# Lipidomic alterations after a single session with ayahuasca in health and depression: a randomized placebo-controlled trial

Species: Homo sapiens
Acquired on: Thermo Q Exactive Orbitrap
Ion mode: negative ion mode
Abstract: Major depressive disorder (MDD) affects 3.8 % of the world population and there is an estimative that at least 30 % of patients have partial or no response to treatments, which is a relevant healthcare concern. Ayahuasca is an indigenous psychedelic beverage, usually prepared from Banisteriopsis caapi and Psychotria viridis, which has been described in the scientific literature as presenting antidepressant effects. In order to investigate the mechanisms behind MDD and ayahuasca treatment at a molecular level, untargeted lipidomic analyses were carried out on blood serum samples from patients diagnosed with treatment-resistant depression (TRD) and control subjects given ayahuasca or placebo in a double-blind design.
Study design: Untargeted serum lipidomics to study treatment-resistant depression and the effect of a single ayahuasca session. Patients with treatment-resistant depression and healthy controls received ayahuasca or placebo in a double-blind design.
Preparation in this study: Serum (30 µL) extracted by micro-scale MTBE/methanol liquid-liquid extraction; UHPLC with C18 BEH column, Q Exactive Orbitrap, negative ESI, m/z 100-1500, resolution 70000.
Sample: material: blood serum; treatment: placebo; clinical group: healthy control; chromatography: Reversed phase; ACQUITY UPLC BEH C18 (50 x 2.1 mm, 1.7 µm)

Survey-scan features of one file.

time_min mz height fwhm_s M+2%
12.32 311.1861 2.4e5 15 -
12.32 394.2705 2.3e5 5 -
12.32 169.0506 2.3e5 8 -
12.32 141.0532 1.8e5 17 -
12.32 515.3227 1.8e5 6 -
12.32 591.2793 1.5e5 4 -
12.33 417.2494 3.6e5 70 -
12.33 216.9944 2.5e5 15 -
12.33 144.1110 2.5e5 17 -
12.33 418.2154 2.4e5 10 -
12.33 405.2493 1.8e5 6 -
12.34 184.0979 3.9e5 104 -
12.34 255.1603 2.9e5 48 -
12.34 117.0557 2.8e5 28 -
12.34 427.3063 2.5e5 7 -
12.34 287.9943 2.5e5 53 -
12.34 353.0134 2.1e5 6 -
12.35 335.1266 3.0e5 29 -
12.35 198.1136 3.0e5 106 -
12.35 424.1800 2.8e5 9 -
12.35 438.1981 2.8e5 29 -
12.35 509.3526 2.6e5 3 -
12.35 381.2048 2.5e5 4 -
12.35 341.3061 2.3e5 21 -
12.35 413.2906 2.3e5 5 -
12.35 439.3793 2.1e5 14 -
12.35 552.2662 2.1e5 9 -
12.35 424.3877 2.0e5 7 -
12.35 514.3053 1.9e5 9 -
12.36 243.1965 2.8e5 32 -
12.36 381.1324 2.1e5 9 -
12.36 491.2490 1.8e5 6 -
12.38 294.1793 3.9e5 96 -
12.38 127.0764 3.7e5 99 -
12.38 353.3061 2.7e5 25 -
12.39 531.2818 2.3e5 11 -
12.39 355.1527 2.2e5 8 -
12.40 295.0954 3.2e5 79 -
12.40 461.2758 3.0e5 73 -
12.40 475.1750 2.8e5 4 -
12.40 475.2905 2.5e5 6 -
12.40 170.9112 2.3e5 16 -
12.40 277.1293 2.2e5 30 -
12.40 371.2438 1.9e5 9 -
12.41 327.1906 4.1e5 82 -
12.41 255.0876 2.5e5 5 -
12.41 101.0608 2.4e5 6 -
12.41 343.2489 2.0e5 6 -
12.41 291.1449 2.0e5 6 -
12.41 423.4208 1.8e5 6 -
12.42 214.1087 3.2e5 18 -
12.42 382.3408 2.7e5 40 -
12.42 187.0612 2.6e5 14 -
12.42 352.2129 2.3e5 9 -
12.42 389.2903 2.1e5 10 -
12.44 351.1579 1.9e5 3 -
12.44 186.0311 1.7e5 6 -
12.45 208.0156 2.9e5 12 -
12.45 167.0713 2.4e5 6 -
12.45 395.3528 1.7e5 8 -
12.46 283.1186 3.1e5 22 -
12.46 355.2126 1.8e5 10 -
12.46 168.0301 1.8e5 6 -
12.46 128.0353 1.8e5 6 -
12.47 281.1746 2.8e5 18 -
12.47 297.2071 2.2e5 5 -
12.48 171.0663 3.6e5 113 -
12.48 211.0976 3.0e5 19 -
12.48 313.2019 2.2e5 6 -
12.50 407.1475 2.1e5 6 -
12.50 343.0368 2.1e5 5 -
12.51 202.0293 4.3e5 12 -
12.51 305.1758 3.4e5 113 -
12.51 519.1491 3.3e5 49 -
12.51 321.1111 3.1e5 77 -
12.51 509.3532 2.7e5 26 -
12.51 169.0506 2.7e5 8 -
12.51 279.1636 2.7e5 12 -
12.51 231.1237 2.7e5 53 -
12.51 380.1574 2.5e5 17 -
12.51 365.2364 2.4e5 4 -
12.51 478.2298 2.3e5 8 -
12.51 269.1028 2.1e5 5 -
12.51 439.3793 2.0e5 6 -
12.51 197.1183 1.9e5 7 -
12.51 259.0825 1.9e5 4 -
12.51 118.9183 1.8e5 11 -
12.52 383.2804 4.1e5 90 -
12.52 108.9965 3.2e5 67 -
12.52 406.2712 2.6e5 7 -
12.53 133.9917 3.9e5 106 -
12.53 492.2454 2.6e5 6 -
12.53 508.2396 2.5e5 24 -
12.53 397.1994 2.5e5 10 -
12.53 443.2283 2.3e5 27 -
12.53 509.2522 2.3e5 12 -
12.53 353.2157 2.3e5 20 -
12.53 515.3000 2.0e5 5 -
12.55 127.0401 3.1e5 61 -
12.55 319.1399 3.0e5 33 -
12.55 387.2754 2.6e5 12 -
12.55 381.1322 2.3e5 6 -
12.55 387.2389 2.2e5 23 -
12.55 413.3274 2.1e5 6 -
12.56 415.1739 2.4e5 11 -
12.56 547.3112 2.0e5 6 -
12.57 367.1526 4.1e5 22 -
12.57 297.1344 2.2e5 6 -
12.57 420.1873 2.2e5 4 -
12.57 467.3738 2.1e5 17 -
12.57 552.2658 2.0e5 10 -
12.57 465.1896 1.8e5 4 -
12.58 341.1370 3.5e5 87 -
12.58 309.1534 2.4e5 5 -
12.58 151.0763 2.3e5 9 -
12.58 477.2701 2.3e5 9 -
12.58 283.1185 2.3e5 14 -
12.58 287.0449 2.1e5 6 -
12.58 447.2707 2.1e5 7 -
12.58 352.2130 2.0e5 6 -
12.58 280.9788 2.0e5 6 -
12.59 155.1077 4.1e5 86 -
12.59 309.1111 3.2e5 85 -
12.59 253.1075 2.7e5 45 -
12.59 314.1685 2.5e5 9 -
12.59 431.2648 2.1e5 11 -
12.59 391.2338 2.0e5 7 -
12.59 267.1239 1.9e5 8 -
12.59 341.3061 1.8e5 13 -
12.60 483.1734 2.5e5 18 -
12.60 180.0665 2.0e5 6 -
12.60 443.0457 2.0e5 5 -
12.62 110.9758 3.0e5 55 -
12.62 144.1110 2.5e5 33 -
12.62 436.1823 2.3e5 23 -
12.62 357.1560 2.3e5 12 -
12.62 489.1910 2.1e5 18 -
12.62 509.2520 1.9e5 6 -
12.62 153.0227 1.8e5 8 -
12.63 341.2332 4.3e5 101 -
12.63 478.2292 3.2e5 37 -
12.63 501.3070 2.9e5 9 -
12.63 279.1005 2.9e5 47 -
12.63 536.2709 2.7e5 17 -
12.63 591.5719 2.6e5 5 -
12.63 475.2910 2.4e5 6 -
12.64 159.9756 4.2e5 78 -
12.64 216.9920 3.3e5 25 -
12.64 452.2137 2.5e5 10 -
12.64 141.0921 2.4e5 15 -
12.64 325.1059 2.4e5 30 -
12.64 317.1241 2.1e5 4 -
12.64 291.1451 1.9e5 12 -
12.65 360.0167 2.8e5 41 -
12.65 355.2854 2.6e5 9 -
12.65 149.0607 2.1e5 18 -
12.66 473.2811 4.1e5 24 -
12.66 494.2244 3.0e5 48 -
12.66 418.2153 2.7e5 15 -
12.66 389.2906 2.4e5 7 -
12.66 197.0818 2.4e5 5 -
12.66 197.9633 2.3e5 5 -
12.66 216.9944 2.0e5 7 -
12.66 343.1399 2.0e5 8 -
12.66 425.1952 2.0e5 11 -
12.66 509.4213 1.7e5 6 -
12.68 255.0877 2.9e5 7 -
12.68 126.9050 2.5e5 22 -
12.68 150.0018 2.3e5 14 -
12.68 233.1030 2.3e5 35 -
12.69 482.2245 2.2e5 7 -
12.69 382.3409 1.7e5 8 -
12.70 321.1554 3.6e5 68 -
12.70 227.0538 2.5e5 15 -
12.70 337.1060 2.1e5 30 -
12.70 328.1839 1.9e5 7 -
12.70 369.1682 1.8e5 8 -
12.71 287.0448 2.1e5 9 -
12.71 314.1684 2.1e5 8 -
12.71 182.9501 2.0e5 14 -
12.71 399.2751 2.0e5 15 -
12.71 496.2401 1.9e5 12 -
12.71 594.3130 1.6e5 10 -
12.73 279.2330 3.4e5 28 -
12.73 409.3321 2.5e5 5 -
12.73 281.0367 2.4e5 12 -
12.73 359.2440 2.3e5 11 -
12.73 186.0311 2.2e5 17 -
12.73 469.1577 1.9e5 12 -
12.73 537.4883 1.8e5 6 -
12.74 408.1510 2.0e5 9 -
12.75 343.0369 2.5e5 28 -
12.75 203.0926 2.5e5 49 -
12.75 425.2759 2.4e5 29 -
12.75 214.1086 2.0e5 12 -
12.75 397.2445 1.9e5 9 -
12.75 359.9393 1.8e5 13 -
12.76 351.1216 3.9e5 39 -
12.76 335.1267 3.5e5 39 -
12.76 437.1948 2.7e5 33 -
